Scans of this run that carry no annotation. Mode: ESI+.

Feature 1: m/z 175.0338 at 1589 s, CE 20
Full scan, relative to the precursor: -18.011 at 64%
m_z <- c(118.092, 98.979)
RelativeIntensity <- c(100, 93)

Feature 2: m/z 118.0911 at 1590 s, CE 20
m_z <- c(118.091)
RelativeIntensity <- c(100)

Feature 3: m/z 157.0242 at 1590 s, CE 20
m_z <- c(98.980)
RelativeIntensity <- c(100)

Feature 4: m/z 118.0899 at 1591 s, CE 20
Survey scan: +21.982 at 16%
m_z <- c(118.091)
RelativeIntensity <- c(100)

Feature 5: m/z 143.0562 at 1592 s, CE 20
m_z <- c(83.025)
RelativeIntensity <- c(100)

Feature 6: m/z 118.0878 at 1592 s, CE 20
m_z <- c(118.091)
RelativeIntensity <- c(100)

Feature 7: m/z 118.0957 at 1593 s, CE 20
m_z <- c(118.091)
RelativeIntensity <- c(100)

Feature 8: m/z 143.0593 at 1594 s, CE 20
m_z <- c(83.025)
RelativeIntensity <- c(100)

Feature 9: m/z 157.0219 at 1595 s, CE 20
m_z <- c(98.979)
RelativeIntensity <- c(100)

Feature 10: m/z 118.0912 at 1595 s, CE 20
m_z <- c(118.090)
RelativeIntensity <- c(100)

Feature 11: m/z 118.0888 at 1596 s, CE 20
m_z <- c(118.091)
RelativeIntensity <- c(100)

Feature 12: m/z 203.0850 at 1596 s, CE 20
m_z <- c(119.024, 101.013, 137.035)
RelativeIntensity <- c(100, 55, 51)

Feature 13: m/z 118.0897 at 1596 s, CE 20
m_z <- c(118.091)
RelativeIntensity <- c(100)

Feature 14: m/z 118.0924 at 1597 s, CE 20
m_z <- c(118.091)
RelativeIntensity <- c(100)

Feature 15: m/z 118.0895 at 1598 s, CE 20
m_z <- c(118.091)
RelativeIntensity <- c(100)

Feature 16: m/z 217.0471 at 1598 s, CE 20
m_z <- c(98.979, 116.991, 135.000)
RelativeIntensity <- c(100, 44, 26)

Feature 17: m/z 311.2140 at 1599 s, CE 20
m_z <- c(311.207)
RelativeIntensity <- c(100)

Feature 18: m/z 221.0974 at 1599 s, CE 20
m_z <- c(98.980)
RelativeIntensity <- c(100)

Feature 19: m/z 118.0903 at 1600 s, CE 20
m_z <- c(118.090)
RelativeIntensity <- c(100)

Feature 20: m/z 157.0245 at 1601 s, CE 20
m_z <- c(98.979)
RelativeIntensity <- c(100)

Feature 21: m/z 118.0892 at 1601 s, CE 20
m_z <- c(118.091)
RelativeIntensity <- c(100)

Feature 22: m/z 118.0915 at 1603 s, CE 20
m_z <- c(118.091)
RelativeIntensity <- c(100)

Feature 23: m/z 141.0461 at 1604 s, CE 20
m_z <- c(83.025)
RelativeIntensity <- c(100)

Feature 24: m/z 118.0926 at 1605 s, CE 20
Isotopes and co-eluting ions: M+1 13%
m_z <- c(118.091)
RelativeIntensity <- c(100)

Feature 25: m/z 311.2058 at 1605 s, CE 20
m_z <- c(311.207)
RelativeIntensity <- c(100)

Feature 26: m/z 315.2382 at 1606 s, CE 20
m_z <- c(315.242)
RelativeIntensity <- c(100)

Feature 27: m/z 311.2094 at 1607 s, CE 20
m_z <- c(311.208)
RelativeIntensity <- c(100)

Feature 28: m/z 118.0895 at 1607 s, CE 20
m_z <- c(118.091)
RelativeIntensity <- c(100)

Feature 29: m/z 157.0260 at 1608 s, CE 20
m_z <- c(98.980)
RelativeIntensity <- c(100)

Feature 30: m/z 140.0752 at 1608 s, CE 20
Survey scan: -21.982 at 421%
m_z <- c(83.025)
RelativeIntensity <- c(100)

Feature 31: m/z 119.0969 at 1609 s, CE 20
m_z <- c(118.091)
RelativeIntensity <- c(100)

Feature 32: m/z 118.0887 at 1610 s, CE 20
m_z <- c(118.091, 72.084)
RelativeIntensity <- c(100, 45)

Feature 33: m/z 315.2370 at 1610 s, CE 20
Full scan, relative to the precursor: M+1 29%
m_z <- c(315.239)
RelativeIntensity <- c(100)

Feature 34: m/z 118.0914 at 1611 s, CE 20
m_z <- c(118.091)
RelativeIntensity <- c(100)

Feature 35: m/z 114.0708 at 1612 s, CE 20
m_z <- c(114.070)
RelativeIntensity <- c(100)

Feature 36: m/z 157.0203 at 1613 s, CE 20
m_z <- c(98.980)
RelativeIntensity <- c(100)

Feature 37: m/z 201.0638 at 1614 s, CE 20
m_z <- c(119.024, 101.013, 137.034)
RelativeIntensity <- c(100, 93, 54)

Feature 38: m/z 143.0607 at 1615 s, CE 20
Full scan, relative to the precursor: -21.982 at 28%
m_z <- c(83.026)
RelativeIntensity <- c(100)

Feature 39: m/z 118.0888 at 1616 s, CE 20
m_z <- c(118.091)
RelativeIntensity <- c(100)

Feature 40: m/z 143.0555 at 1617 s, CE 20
m_z <- c(83.025)
RelativeIntensity <- c(100)

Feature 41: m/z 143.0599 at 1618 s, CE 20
m_z <- c(83.025)
RelativeIntensity <- c(100)

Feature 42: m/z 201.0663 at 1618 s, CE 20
m_z <- c(119.023, 101.013, 137.035)
RelativeIntensity <- c(100, 66, 40)

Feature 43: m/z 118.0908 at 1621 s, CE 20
m_z <- c(118.091)
RelativeIntensity <- c(100)

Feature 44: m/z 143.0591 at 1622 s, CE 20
m_z <- c(83.025)
RelativeIntensity <- c(100)

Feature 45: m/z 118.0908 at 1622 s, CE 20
m_z <- c(118.091)
RelativeIntensity <- c(100)

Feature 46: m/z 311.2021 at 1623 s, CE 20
m_z <- c(311.207)
RelativeIntensity <- c(100)

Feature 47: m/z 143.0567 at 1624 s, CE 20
m_z <- c(83.025)
RelativeIntensity <- c(100)

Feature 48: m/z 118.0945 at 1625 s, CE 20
m_z <- c(118.091)
RelativeIntensity <- c(100)

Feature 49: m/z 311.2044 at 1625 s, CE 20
m_z <- c(311.207)
RelativeIntensity <- c(100)

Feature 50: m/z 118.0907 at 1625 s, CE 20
m_z <- c(118.091)
RelativeIntensity <- c(100)

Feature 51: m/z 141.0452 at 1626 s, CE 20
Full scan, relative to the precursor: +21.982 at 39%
m_z <- c(83.025)
RelativeIntensity <- c(100)

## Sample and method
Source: Homo sapiens
Instrument: Bruker Impact II QqTOF
Sample: method: HILIC; SeQuant ZIC-pHILIC Column; Bruker Impact II QqTOF; material: serum; clinical group: compensated NAFLD-related cirrhosis; chromatography: HILIC; SeQuant ZIC-pHILIC Column
Dataset: Cirrhosis-related metabolomics study
